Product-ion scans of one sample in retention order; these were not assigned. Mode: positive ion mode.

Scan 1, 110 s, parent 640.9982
MAIN PEAKS (15-100%) at m/z 602.021 603.022 520.002 323.316 518.006 582.018.
OTHER PEAKS (0-15%) at m/z 347.994 622.024 127.009 308.938 405.065 398.926 617.957 529.928 560.814 343.911 185.954 414.956 193.029 352.884 456.002 482.494 331.947 353.015 376.937 410.944 473.942 534.330.

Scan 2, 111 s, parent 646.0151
MAIN PEAKS (15-100%) at m/z 644.010.
OTHER PEAKS (0-15%) at m/z 388.900 473.267 246.928 338.780 439.478 362.045 549.501 646.011 167.013 605.040 595.730 643.937 171.027 431.979 483.976 545.036 412.925 383.356 408.051 450.233 622.028 415.944 552.502 394.815 488.742 514.873 372.918.

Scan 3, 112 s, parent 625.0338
MAIN PEAKS (15-100%) at m/z 622.028 623.030.
OTHER PEAKS (0-15%) at m/z 540.006 477.988 558.016 393.971 541.007.

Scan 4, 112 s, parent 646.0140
MAIN PEAKS (15-100%) at m/z 644.011.
OTHER PEAKS (0-15%) at m/z 404.905 253.004 520.174 565.102 360.880 147.079 624.983 622.023 407.365 426.804 544.818 587.013 644.376 456.991 465.849 172.100 288.847 353.232 342.239 410.936 412.978 507.838 600.963 148.975 388.974 362.824 233.990.

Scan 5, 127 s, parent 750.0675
MAIN PEAKS (15-100%) at m/z 129.053 705.987 729.927 677.975 706.981 644.025 428.930 622.025 602.013 470.400 691.932.
OTHER PEAKS (0-15%) at m/z 711.922 485.153 657.967 542.375 582.969 603.627 652.283 675.984 659.997 671.919 722.702 407.353 550.271 578.418 644.017 724.992 130.054.

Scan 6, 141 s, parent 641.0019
MAIN PEAKS (15-100%) at m/z 602.022 603.020 641.000.
OTHER PEAKS (0-15%) at m/z 457.982 101.062 622.006 278.868 341.240 507.125 309.952 333.959 542.012 379.051 539.990 616.581 126.995 572.090 625.017 419.044 607.213 486.906 602.113 245.941 541.001 237.117 261.919 623.026 593.960.

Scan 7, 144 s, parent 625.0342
MAIN PEAKS (15-100%) at m/z 622.029 623.031 540.004.
OTHER PEAKS (0-15%) at m/z 477.987 475.993 393.969 558.016.

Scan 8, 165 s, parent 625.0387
MAIN PEAKS (15-100%) at m/z 622.028 623.030.
OTHER PEAKS (0-15%) at m/z 540.005 477.988 393.969 558.015 475.993.

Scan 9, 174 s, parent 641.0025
MAIN PEAKS (15-100%) at m/z 602.019 622.028 421.220 518.008 490.541 481.194 335.156 478.072 510.862 603.024 539.996 186.970 529.946 617.948.
OTHER PEAKS (0-15%) at m/z 184.972 576.975 638.987 313.210 601.956 261.042 525.006 146.937 308.962 492.489 520.003 172.095 509.999 579.174.

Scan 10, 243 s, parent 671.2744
MAIN PEAKS (15-100%) at m/z 546.186 671.272 547.189 548.185.
OTHER PEAKS (0-15%) at m/z 379.099 602.027 531.517 574.365 460.159 560.089 547.774 134.100 350.067 435.651 472.536 279.131 126.094 157.103 420.237 514.071 400.464 447.243 434.820 520.047 326.988 331.237 488.285 509.102.

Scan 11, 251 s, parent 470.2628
MAIN PEAKS (15-100%) at m/z 345.181 470.262 346.182 166.087 126.093 180.100.
OTHER PEAKS (0-15%) at m/z 272.151 194.077 344.173 211.164 271.143 330.156 173.135 285.159 234.872 286.165 321.942 468.005 347.183 125.082 455.089.

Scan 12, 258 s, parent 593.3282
MAIN PEAKS (15-100%) at m/z 468.249 593.332 345.181 470.262 469.253 346.183.
OTHER PEAKS (0-15%) at m/z 471.269 180.103 344.175 343.165 126.089 591.323 166.087 285.157 347.184 301.160 530.184.

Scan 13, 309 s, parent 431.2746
MAIN PEAKS (15-100%) at m/z 431.275 161.134 175.150 338.253.
OTHER PEAKS (0-15%) at m/z 322.838 337.247 123.120 164.125 172.962 98.976 113.099 217.064 237.286 267.061 306.128 108.087 314.217 425.179 176.991 101.056 171.117 165.054 255.832 95.048 127.078 139.115 161.098 161.965.

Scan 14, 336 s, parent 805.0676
MAIN PEAKS (15-100%) at m/z 415.280 413.264 357.280 416.283.
OTHER PEAKS (0-15%) at m/z 449.255 161.135 358.282 355.264 414.269 433.288 431.250 135.115 374.279 109.107 215.183 459.081 450.260 498.762 411.249 481.774 631.886 175.150 512.211 434.283 768.082 143.037 526.219 717.102.

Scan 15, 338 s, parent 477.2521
MAIN PEAKS (15-100%) at m/z 449.254 431.243 450.256 413.232 467.254.
OTHER PEAKS (0-15%) at m/z 439.252 432.250 306.329 381.198 412.254 250.936 357.823 322.106 395.223 175.078 475.276 326.916 417.137 362.881 414.239 309.703 231.139 370.218 115.963 161.016 400.460 399.085 179.105.

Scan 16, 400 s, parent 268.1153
MAIN PEAKS (15-100%) at m/z 98.984 186.110 116.994.
OTHER PEAKS (0-15%) at m/z 156.966 101.953 126.101 156.899 183.035 131.001 188.949 178.940 171.082 214.928 192.954 199.109 215.138 143.985 119.092 148.110 243.137 245.066 160.110 217.102 252.116 255.111 122.061 158.067 175.129.

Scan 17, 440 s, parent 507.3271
MAIN PEAKS (15-100%) at m/z 507.326.
OTHER PEAKS (0-15%) at m/z 421.221 287.150 381.189 431.252 227.923 290.895 194.086 436.262 334.927 227.131 111.040 416.188 376.273 433.216 272.924 239.998 315.193 446.222 344.815 232.087 110.978 229.107 255.041 294.193 351.948 131.001 286.948.

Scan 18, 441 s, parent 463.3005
MAIN PEAKS (15-100%) at m/z 463.303 205.055 419.253 393.150.
OTHER PEAKS (0-15%) at m/z 307.953 285.861 393.217 379.140 101.028 156.076 301.205 407.212 401.173 141.962 142.064 146.005 162.956 406.238 187.983 276.179 321.183 361.780 376.162 449.259 149.097 346.209 156.941 356.276.

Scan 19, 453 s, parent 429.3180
MAIN PEAKS (15-100%) at m/z 429.317.
OTHER PEAKS (0-15%) at m/z 311.292 163.149 191.906 259.093 143.044 312.302 165.093 192.017 361.822 326.657 171.994 293.052 301.146 317.081 364.189 196.946 411.335 229.125 378.920 401.241 413.331 255.206 265.938 185.053 323.238 174.141 216.917.

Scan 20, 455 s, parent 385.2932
MAIN PEAKS (15-100%) at m/z 385.291.
OTHER PEAKS (0-15%) at m/z 324.327 188.872 325.328 331.946 145.029 349.966 180.887 190.046 256.899 177.113 184.991 333.088 355.920 142.944 315.133 259.974 303.182 303.237 311.014 341.898 341.130 215.065 345.048 161.131 321.119 136.922 183.989.

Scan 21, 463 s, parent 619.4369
MAIN PEAKS (15-100%) at m/z 540.005 393.969 558.016 477.989 475.993 455.987 619.438 289.943 351.959 413.976 415.971 331.953.
OTHER PEAKS (0-15%) at m/z 541.010 457.983 478.988 373.962 395.966 125.992 291.939 269.935 274.933 391.981 352.948 371.966 332.938 354.937 329.957 290.927.

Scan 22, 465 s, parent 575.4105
MAIN PEAKS (15-100%) at m/z 575.410.
OTHER PEAKS (0-15%) at m/z 314.051 187.000 363.113 70.046 82.944 343.908 227.086 378.854 91.055 554.276 235.800 148.089 474.103 204.001 345.137 569.009 464.276 495.185 258.879 180.906 225.119 395.155 495.291 136.037 272.918 277.089 458.323.

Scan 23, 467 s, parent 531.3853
MAIN PEAKS (15-100%) at m/z 531.384 179.979.
OTHER PEAKS (0-15%) at m/z 276.986 321.227 132.039 267.058 317.159 214.893 356.787 353.221 359.787 207.067 202.988 328.064 240.978 488.233 172.098 329.095 399.074 161.015 248.026 291.985 226.045 249.233 261.975 299.119 305.020 312.921.

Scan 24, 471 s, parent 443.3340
MAIN PEAKS (15-100%) at m/z 443.335.
OTHER PEAKS (0-15%) at m/z 164.921 81.076 244.948 243.845 285.105 292.974 123.118 172.098 167.924 138.911 249.186 261.134 203.059 212.084 298.774 360.188 229.125 300.264 441.222 91.054 128.064 341.876 441.322 186.117 260.917 246.063 186.921.

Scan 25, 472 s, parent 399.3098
MAIN PEAKS (15-100%) at m/z 399.307 115.964 133.978 177.977 311.287 185.953 159.083 148.118 295.975 375.010.
OTHER PEAKS (0-15%) at m/z 329.975 289.950 109.065 165.011 271.929 199.084 306.117 157.994 215.990 251.006 312.857 296.315 315.984 176.112 117.958 247.932 265.899 116.974.

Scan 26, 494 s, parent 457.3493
MAIN PEAKS (15-100%) at m/z 457.346.
OTHER PEAKS (0-15%) at m/z 270.983 275.050 418.166 186.113 266.100 184.977 285.249 161.017 294.149 173.082 419.333 454.349 272.055 337.208 154.935 179.995 267.828 159.997 133.101 245.075 287.942 172.095 227.056 341.402 201.168 284.870 137.126.

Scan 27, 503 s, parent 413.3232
MAIN PEAKS (15-100%) at m/z 413.323 165.110.
OTHER PEAKS (0-15%) at m/z 184.888 233.066 121.108 130.086 198.893 236.930 186.117 195.067 338.206 378.305 239.881 243.209 369.347 177.153 298.969 163.149 175.150 280.118 299.262 345.240 126.114 157.111 242.013 251.157 261.113 112.957.

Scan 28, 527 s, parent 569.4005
MAIN PEAKS (15-100%) at m/z 569.400.
OTHER PEAKS (0-15%) at m/z 184.889 312.769 233.914 298.124 254.292 382.862 125.991 287.160 154.997 317.256 441.346 133.087 261.000 505.024 239.241 304.991 567.324 211.057 302.825 307.075 339.296 429.219 448.737 559.647 464.275 242.852 162.910.

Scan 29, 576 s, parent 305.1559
MAIN PEAKS (15-100%) at m/z 305.156 303.136 117.959.
OTHER PEAKS (0-15%) at m/z 126.078 247.109 126.096 137.008 113.060 95.058 174.096 184.894 252.963 259.131 290.142 80.048 138.073 216.092 206.187 179.124 277.993 135.050 179.154 180.014 199.044 288.198 263.912 154.070 251.911.

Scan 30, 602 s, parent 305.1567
MAIN PEAKS (15-100%) at m/z 305.156.
OTHER PEAKS (0-15%) at m/z 160.964 303.135 247.093 218.075 288.198 241.923 124.086 180.121 266.100 222.084 109.098 184.891 218.866 198.966 303.202 213.243 204.168 175.105 245.882 164.900 227.098 191.155 212.236 228.893 275.126 182.058 263.131.

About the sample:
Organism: Rattus norvegicus
Acquired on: maXis
Method: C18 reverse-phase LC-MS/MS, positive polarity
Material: feces
Study: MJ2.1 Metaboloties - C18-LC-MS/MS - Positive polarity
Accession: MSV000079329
